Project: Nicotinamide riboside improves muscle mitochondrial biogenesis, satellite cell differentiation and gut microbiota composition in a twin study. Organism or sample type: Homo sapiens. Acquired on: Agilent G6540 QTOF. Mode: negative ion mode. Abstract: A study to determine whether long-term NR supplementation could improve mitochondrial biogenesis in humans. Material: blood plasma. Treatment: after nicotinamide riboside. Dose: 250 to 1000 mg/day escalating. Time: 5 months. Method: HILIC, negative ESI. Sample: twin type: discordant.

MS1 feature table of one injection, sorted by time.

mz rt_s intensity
398.994 5 1.0e3
668.997 6 1.0e3
460.991 6 8.8e2
951.007 6 8.9e2
638.990 6 8.2e2
564.996 8 1.2e3
334.995 8 1.1e3
284.999 8 9.8e2
278.990 8 9.5e2
290.998 8 9.2e2
871.006 8 8.4e2
868.999 9 9.2e2
362.991 9 8.3e2
607.004 9 7.9e2
418.995 10 1.2e3
378.995 10 1.2e3
496.994 10 9.9e2
399.000 10 9.8e2
777.009 10 9.8e2
272.996 10 9.0e2
320.993 10 9.0e2
372.994 11 1.1e3
460.997 11 9.9e2
669.007 11 8.4e2
873.005 11 7.8e2
613.006 11 9.6e2
282.999 11 8.7e2
382.993 12 1.1e3
466.995 12 1.1e3
737.003 12 1.0e3
845.008 12 8.1e2
248.996 12 7.9e2
236.979 13 1.1e3
485.002 13 9.5e2
735.007 13 9.0e2
260.995 13 9.0e2
242.990 13 8.0e2
584.995 13 1.2e3
412.999 14 1.1e3
454.993 14 1.0e3
